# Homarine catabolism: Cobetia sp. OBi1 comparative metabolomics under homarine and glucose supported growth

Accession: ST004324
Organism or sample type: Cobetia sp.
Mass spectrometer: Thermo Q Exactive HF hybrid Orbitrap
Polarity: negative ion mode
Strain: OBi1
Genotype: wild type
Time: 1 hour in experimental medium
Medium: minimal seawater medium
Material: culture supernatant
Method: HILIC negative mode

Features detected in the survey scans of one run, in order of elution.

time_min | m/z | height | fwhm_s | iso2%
2.02 | 214.145 | 4.3e5 | 7 | -
2.02 | 186.113 | 1.2e5 | 7 | -
2.02 | 164.035 | 1.2e5 | 10 | -
2.03 | 148.070 | 3.9e5 | 8 | -
2.03 | 213.023 | 3.9e5 | 7 | -
2.03 | 238.072 | 3.8e5 | 9 | -
2.03 | 187.061 | 2.9e5 | 8 | -
2.03 | 130.040 | 1.6e5 | 8 | -
2.03 | 99.019 | 1.1e5 | 8 | -
2.03 | 124.051 | 9.2e4 | 8 | -
2.03 | 113.024 | 7.1e4 | 5 | -
2.03 | 189.077 | 7.1e4 | 6 | -
2.05 | 149.024 | 3.6e5 | 8 | -
2.05 | 231.160 | 8.8e4 | 13 | -
2.06 | 436.935 | 1.3e5 | 10 | -
2.06 | 215.083 | 7.4e4 | 5 | -
2.08 | 80.011 | 7.3e4 | 4 | -
2.08 | 255.013 | 6.7e4 | 4 | -
2.08 | 124.043 | 6.6e4 | 10 | -
2.09 | 131.035 | 1.3e5 | 5 | -
2.09 | 140.071 | 1.0e5 | 4 | -
2.09 | 486.000 | 8.5e4 | 6 | -
2.11 | 204.017 | 1.4e5 | 11 | -
2.12 | 232.925 | 6.9e4 | 7 | -
2.14 | 256.029 | 3.6e5 | 9 | -
2.14 | 133.991 | 1.3e5 | 5 | -
2.14 | 167.107 | 1.2e5 | 12 | -
2.14 | 227.217 | 1.1e5 | 14 | -
2.14 | 221.155 | 1.0e5 | 27 | -
2.14 | 272.884 | 7.7e4 | 6 | -
2.14 | 292.192 | 7.2e4 | 13 | -
2.14 | 238.089 | 6.4e4 | 9 | -
2.14 | 194.940 | 5.4e4 | 6 | -
2.15 | 61.001 | 3.0e5 | 31 | -
2.15 | 313.932 | 8.2e4 | 8 | -
2.15 | 164.071 | 6.7e4 | 7 | -
2.17 | 127.039 | 1.4e5 | 16 | -
2.17 | 272.024 | 1.3e5 | 6 | -
2.17 | 119.049 | 1.1e5 | 6 | -
2.17 | 174.954 | 7.2e4 | 6 | -
2.18 | 194.013 | 1.5e5 | 6 | -
2.18 | 161.082 | 1.2e5 | 10 | -
2.18 | 109.941 | 1.2e5 | 64 | -
2.18 | 199.061 | 8.8e4 | 9 | -
2.18 | 123.953 | 5.7e4 | 5 | -
2.20 | 168.030 | 2.7e5 | 5 | -
2.20 | 105.045 | 2.4e5 | 5 | -
2.20 | 151.092 | 2.4e5 | 7 | -
2.20 | 121.051 | 2.3e5 | 5 | -
2.20 | 113.023 | 1.6e5 | 8 | -
2.20 | 197.082 | 1.5e5 | 6 | -
2.20 | 183.066 | 1.4e5 | 8 | -
2.20 | 97.065 | 1.4e5 | 6 | -
2.20 | 93.008 | 1.1e5 | 6 | -
2.20 | 90.009 | 1.1e5 | 8 | -
2.20 | 171.029 | 1.0e5 | 5 | -
2.20 | 265.158 | 7.4e4 | 6 | -
2.21 | 200.129 | 3.8e5 | 5 | -
2.21 | 233.103 | 3.1e5 | 5 | -
2.21 | 111.055 | 3.1e5 | 8 | -
2.21 | 133.051 | 2.4e5 | 6 | -
2.21 | 124.051 | 2.2e5 | 18 | -
2.21 | 196.054 | 2.1e5 | 5 | -
2.21 | 67.029 | 1.5e5 | 16 | -
2.21 | 149.046 | 9.4e4 | 6 | -
2.21 | 172.062 | 7.6e4 | 8 | -
2.21 | 121.040 | 6.2e4 | 6 | -
2.23 | 167.997 | 4.6e5 | 3 | -
2.23 | 225.161 | 3.4e5 | 6 | -
2.23 | 201.113 | 2.9e5 | 6 | -
2.23 | 127.076 | 2.6e5 | 17 | -
2.23 | 128.083 | 2.5e5 | 4 | -
2.23 | 241.145 | 2.2e5 | 8 | -
2.23 | 215.092 | 2.1e5 | 6 | -
2.23 | 166.081 | 2.0e5 | 5 | -
2.23 | 141.055 | 2.0e5 | 5 | -
2.23 | 172.040 | 1.9e5 | 5 | -
2.23 | 125.060 | 1.9e5 | 5 | -
2.23 | 217.108 | 1.8e5 | 6 | -
2.23 | 123.044 | 1.7e5 | 6 | -
2.23 | 211.098 | 1.6e5 | 6 | -
2.23 | 111.044 | 1.4e5 | 6 | -
2.23 | 169.050 | 1.4e5 | 5 | -
2.23 | 173.045 | 1.3e5 | 6 | -
2.23 | 229.108 | 1.1e5 | 8 | -
2.23 | 185.045 | 9.9e4 | 4 | -
2.23 | 126.904 | 9.8e4 | 16 | -
2.23 | 257.176 | 9.3e4 | 6 | -
2.23 | 158.082 | 7.1e4 | 6 | -
2.23 | 200.997 | 5.2e4 | 6 | -
2.24 | 158.986 | 4.4e5 | 4 | -
2.24 | 151.039 | 3.5e5 | 5 | -
2.24 | 159.066 | 3.3e5 | 9 | -
2.24 | 189.113 | 2.8e5 | 5 | -
2.24 | 227.997 | 2.8e5 | 4 | -
2.24 | 203.093 | 2.5e5 | 5 | -
2.24 | 227.129 | 2.2e5 | 4 | -
2.24 | 251.998 | 2.2e5 | 3 | -
2.24 | 203.129 | 2.1e5 | 4 | -
2.24 | 113.060 | 2.1e5 | 6 | -
